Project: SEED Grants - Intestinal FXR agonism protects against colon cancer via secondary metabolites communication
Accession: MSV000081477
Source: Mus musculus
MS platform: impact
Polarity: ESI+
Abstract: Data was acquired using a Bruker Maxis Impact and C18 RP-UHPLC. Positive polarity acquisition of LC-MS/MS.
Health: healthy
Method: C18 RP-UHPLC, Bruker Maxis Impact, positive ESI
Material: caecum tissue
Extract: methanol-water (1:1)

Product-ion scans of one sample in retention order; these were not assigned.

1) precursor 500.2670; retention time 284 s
| Product m/z | I |
| :--- | :--- |
| 196.112 | 8 |
| 197.119 | 50 |
| 198.122 | 6 |
| 210.128 | 13 |
| 211.098 | 6 |
| 211.134 | 100 |
| 212.138 | 15 |
| 500.266 | 18 |

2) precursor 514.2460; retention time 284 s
| Product m/z | I |
| :--- | :--- |
| 182.097 | 4 |
| 183.103 | 32 |
| 184.088 | 8 |
| 224.107 | 14 |
| 225.114 | 100 |
| 226.116 | 14 |

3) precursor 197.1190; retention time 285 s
| Product m/z | I |
| :--- | :--- |
| 91.058 | 6 |
| 123.059 | 6 |
| 136.088 | 6 |
| 153.070 | 12 |
| 154.075 | 12 |
| 155.084 | 38 |
| 160.989 | 6 |
| 168.092 | 24 |
| 169.068 | 7 |
| 169.120 | 7 |
| 180.082 | 10 |
| 181.089 | 28 |
| 182.093 | 67 |
| 197.119 | 100 |

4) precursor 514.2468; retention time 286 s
| Product m/z | I |
| :--- | :--- |
| 166.084 | 2 |
| 179.092 | 2 |
| 182.099 | 6 |
| 183.102 | 37 |
| 184.086 | 8 |
| 184.108 | 5 |
| 197.119 | 5 |
| 211.135 | 5 |
| 224.108 | 15 |
| 225.114 | 100 |
| 226.119 | 15 |

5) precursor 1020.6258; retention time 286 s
| Product m/z | I |
| :--- | :--- |
| 116.070 | 7 |
| 129.101 | 9 |
| 136.074 | 8 |
| 187.111 | 7 |
| 197.120 | 28 |
| 211.099 | 13 |
| 225.114 | 10 |
| 430.287 | 7 |
| 488.307 | 15 |
| 503.389 | 13 |
| 521.397 | 100 |
| 522.212 | 22 |
| 522.398 | 25 |
| 524.229 | 9 |

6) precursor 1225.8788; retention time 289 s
| Product m/z | I |
| :--- | :--- |
| 337.254 | 6 |
| 355.265 | 78 |
| 356.269 | 19 |
| 357.272 | 2 |
| 373.275 | 100 |
| 374.279 | 26 |
| 375.282 | 3 |
| 391.286 | 19 |
| 392.290 | 4 |
| 409.297 | 3 |
| 817.588 | 6 |
| 818.590 | 3 |

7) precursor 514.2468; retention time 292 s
| Product m/z | I |
| :--- | :--- |
| 182.097 | 3 |
| 183.103 | 29 |
| 184.088 | 9 |
| 224.108 | 8 |
| 225.114 | 100 |
| 226.117 | 15 |

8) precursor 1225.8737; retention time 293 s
| Product m/z | I |
| :--- | :--- |
| 337.255 | 7 |
| 355.264 | 65 |
| 356.267 | 18 |
| 357.271 | 2 |
| 373.274 | 100 |
| 374.278 | 24 |
| 375.280 | 3 |
| 391.285 | 13 |
| 392.290 | 3 |
| 817.587 | 3 |

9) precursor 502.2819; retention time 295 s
| Product m/z | I |
| :--- | :--- |
| 183.101 | 2 |
| 196.112 | 17 |
| 197.118 | 100 |
| 198.122 | 13 |
| 210.127 | 11 |
| 211.097 | 18 |
| 211.134 | 88 |
| 212.099 | 3 |
| 212.138 | 13 |
| 487.257 | 4 |
| 488.266 | 2 |
| 502.281 | 63 |

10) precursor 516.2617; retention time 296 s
| Product m/z | I |
| :--- | :--- |
| 114.054 | 3 |
| 179.090 | 4 |
| 182.098 | 3 |
| 183.102 | 23 |
| 184.086 | 8 |
| 184.106 | 11 |
| 197.118 | 7 |
| 211.136 | 7 |
| 224.104 | 4 |
| 225.113 | 100 |
| 226.117 | 22 |
| 337.259 | 3 |
| 345.145 | 4 |
| 355.257 | 2 |

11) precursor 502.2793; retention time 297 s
| Product m/z | I |
| :--- | :--- |
| 183.103 | 12 |
| 184.086 | 6 |
| 210.091 | 8 |
| 211.098 | 100 |
| 211.132 | 3 |
| 212.101 | 16 |

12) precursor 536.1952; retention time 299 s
| Product m/z | I |
| :--- | :--- |
| 144.102 | 11 |
| 161.129 | 7 |
| 181.089 | 4 |
| 183.101 | 6 |
| 197.118 | 18 |
| 262.052 | 12 |
| 263.059 | 100 |
| 264.061 | 12 |
| 265.055 | 6 |
| 339.265 | 4 |
| 499.388 | 27 |
| 500.396 | 10 |
| 517.400 | 22 |
| 518.402 | 8 |
